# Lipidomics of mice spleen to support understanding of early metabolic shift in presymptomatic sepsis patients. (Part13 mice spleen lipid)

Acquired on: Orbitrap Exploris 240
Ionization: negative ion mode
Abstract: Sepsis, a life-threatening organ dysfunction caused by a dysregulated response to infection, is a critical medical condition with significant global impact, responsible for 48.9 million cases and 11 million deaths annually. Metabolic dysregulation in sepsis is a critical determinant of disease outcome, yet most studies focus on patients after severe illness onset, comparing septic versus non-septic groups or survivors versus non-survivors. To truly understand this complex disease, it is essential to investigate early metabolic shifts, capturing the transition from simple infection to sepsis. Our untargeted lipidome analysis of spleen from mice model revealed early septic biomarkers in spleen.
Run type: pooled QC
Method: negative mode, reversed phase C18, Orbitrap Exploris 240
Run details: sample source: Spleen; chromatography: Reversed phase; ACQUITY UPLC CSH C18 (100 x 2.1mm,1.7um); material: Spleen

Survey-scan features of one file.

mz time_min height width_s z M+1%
591.955 1.35 8.3e5 5 1 39
526.091 1.35 7.6e5 3 1 42
417.135 1.35 6.7e5 3 1 17
551.069 1.35 6.5e5 4 1 50
555.978 1.35 5.8e5 3 1 38
376.041 1.35 5.4e5 3 - -
927.198 1.35 5.1e5 3 - -
653.082 1.35 3.9e5 5 1 44
951.154 1.35 3.4e5 3 1 72
929.196 1.35 3.1e5 3 - -
670.288 1.35 3.0e5 5 1 36
549.988 1.35 2.9e5 5 1 47
818.179 1.35 2.9e5 3 1 77
489.092 1.35 2.8e5 3 1 43
563.068 1.35 2.7e5 3 1 47
574.990 1.35 2.4e5 3 - -
532.019 1.36 1.8e6 6 1 41
904.111 1.36 9.4e5 3 - -
905.111 1.36 8.7e5 3 1 82
608.318 1.36 3.4e5 5 1 30
571.973 1.36 2.8e5 5 1 40
829.113 1.36 2.5e5 3 - -
511.962 1.37 1.5e6 6 1 35
515.956 1.37 3.5e5 5 1 36
828.112 1.37 2.6e5 5 - -
475.071 1.37 2.4e5 4 - -
591.986 1.38 2.0e6 3 1 40
571.929 1.38 1.7e6 3 1 40
528.309 1.38 7.7e5 4 1 30
423.074 1.38 2.6e5 5 1 41
483.040 1.39 4.5e5 3 - -
298.047 1.40 1.4e6 6 - -
299.043 1.40 1.0e6 6 - -
226.007 1.40 1.0e6 4 - -
963.098 1.40 7.3e5 4 - -
227.004 1.40 7.0e5 3 - -
1012.127 1.41 2.6e6 6 - -
1014.125 1.41 2.4e6 6 - -
599.010 1.41 1.9e6 8 1 44
621.092 1.41 9.6e5 6 1 46
